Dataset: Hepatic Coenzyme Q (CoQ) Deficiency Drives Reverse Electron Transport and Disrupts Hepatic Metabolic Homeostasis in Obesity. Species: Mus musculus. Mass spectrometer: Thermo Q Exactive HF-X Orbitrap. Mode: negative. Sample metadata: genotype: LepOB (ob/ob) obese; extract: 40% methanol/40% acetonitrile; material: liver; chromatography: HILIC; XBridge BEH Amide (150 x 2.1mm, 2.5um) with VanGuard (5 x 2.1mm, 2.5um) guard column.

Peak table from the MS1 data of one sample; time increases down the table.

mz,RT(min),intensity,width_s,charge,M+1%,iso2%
98.907,4.89,1.8e4,15,-,-,-
858.993,4.89,1.7e4,15,-,-,-
257.974,4.91,2.8e4,22,-,-,-
96.009,4.91,2.0e4,39,-,-,-
123.425,4.91,1.5e4,15,-,-,-
127.897,4.93,1.1e5,42,-,-,-
105.955,4.93,8.4e4,45,-,-,-
223.904,4.93,7.9e4,18,-,-,-
182.922,4.93,6.7e4,20,-,-,-
357.939,4.93,6.4e4,19,-,-,-
124.067,4.93,3.2e4,25,-,-,-
342.016,4.93,2.4e4,15,-,-,-
112.040,4.93,1.5e4,9,-,-,-
364.000,4.96,1.6e5,29,-,-,-
221.906,4.96,1.4e5,14,-,-,-
353.007,4.96,1.3e5,50,-,-,-
428.993,4.96,9.5e4,25,-,-,-
196.025,4.96,6.0e4,24,-,-,-
301.964,4.96,5.2e4,16,-,-,-
510.996,4.96,4.3e4,24,-,-,-
225.901,4.96,2.0e4,18,-,-,-
166.029,4.98,1.1e5,10,-,-,-
220.996,4.98,1.1e5,23,-,-,-
705.978,4.98,5.4e4,20,-,-,-
286.978,4.98,5.0e4,31,-,-,-
575.990,4.98,4.3e4,21,-,-,-
164.929,4.98,2.2e4,39,-,-,-
112.923,5.00,1.2e5,13,-,-,-
558.980,5.00,9.8e4,21,-,-,-
493.986,5.00,8.2e4,20,-,-,-
141.047,5.00,5.2e4,28,-,-,-
283.000,5.00,5.0e4,20,-,-,-
304.980,5.00,4.6e4,21,-,-,-
272.003,5.00,3.8e4,28,-,-,-
221.067,5.00,3.0e4,22,-,-,-
200.119,5.00,2.6e4,64,-,-,-
276.036,5.00,1.9e4,32,-,-,-
123.667,5.02,6.6e4,23,-,-,-
124.350,5.02,6.3e4,14,-,-,-
500.003,5.02,5.5e4,27,-,-,-
300.968,5.02,3.3e4,23,-,-,-
413.979,5.02,3.0e4,17,-,-,-
533.979,5.02,2.7e4,25,-,-,-
347.113,5.02,2.1e4,6,-,-,-
362.095,5.02,1.9e4,10,-,-,-
208.015,5.02,1.7e4,15,-,-,-
124.594,5.02,1.6e4,10,-,-,-
80.957,5.02,1.6e4,5,-,-,-
106.981,5.04,8.3e4,23,-,-,-
115.076,5.04,7.9e4,27,-,-,-
233.155,5.04,5.4e4,51,-,-,-
124.062,5.04,4.4e4,19,-,-,-
181.917,5.04,4.2e4,31,-,-,-
123.986,5.04,4.2e4,22,-,-,-
123.990,5.04,3.5e4,17,-,-,-
123.953,5.04,2.8e4,14,-,-,-
123.932,5.06,1.8e5,17,-,-,-
124.057,5.06,1.2e5,11,-,-,-
123.957,5.06,1.2e5,5,-,-,-
124.084,5.06,8.1e4,17,-,-,-
124.070,5.06,4.5e4,25,-,-,-
123.946,5.06,4.3e4,15,-,-,-
139.915,5.06,2.9e4,9,-,-,-
132.840,5.06,2.8e4,32,-,-,-
203.835,5.06,2.6e4,10,-,-,-
852.975,5.06,2.5e4,10,-,-,-
185.155,5.06,1.7e4,29,-,-,-
361.092,5.08,1.2e5,19,-,-,-
123.991,5.08,5.1e4,9,-,-,-
123.933,5.08,4.6e4,9,-,-,-
265.075,5.08,3.8e4,100,-,-,-
501.047,5.08,3.2e4,10,-,-,-
123.948,5.08,2.8e4,21,-,-,-
80.965,5.08,2.5e4,24,-,-,-
124.593,5.08,2.0e4,17,-,-,-
123.983,5.10,1.8e5,20,-,-,-
543.015,5.10,1.7e5,25,-,-,-
646.048,5.10,8.9e4,13,-,-,-
81.953,5.10,7.4e4,22,-,-,-
771.064,5.10,7.4e4,13,-,-,-
293.176,5.10,6.9e4,11,-,-,-
229.181,5.10,6.3e4,27,-,-,-
624.066,5.10,5.9e4,13,-,-,-
690.013,5.10,5.4e4,23,-,-,-
396.019,5.10,4.9e4,20,-,-,-
523.029,5.10,4.4e4,13,-,-,-
124.024,5.10,4.2e4,15,-,-,-
159.869,5.10,4.1e4,9,-,-,-
749.083,5.10,4.0e4,15,-,-,-
123.880,5.10,4.0e4,27,-,-,-
419.996,5.10,3.7e4,15,-,-,-
640.983,5.10,3.3e4,25,-,-,-
451.976,5.10,3.1e4,25,-,-,-
250.022,5.10,3.0e4,15,-,-,-
662.013,5.10,2.9e4,9,-,-,-
123.818,5.10,2.6e4,27,-,-,-
315.050,5.10,2.3e4,23,-,-,-
157.051,5.10,2.3e4,43,-,-,-
207.927,5.10,1.8e4,9,-,-,-
499.051,5.13,1.7e5,17,-,-,-
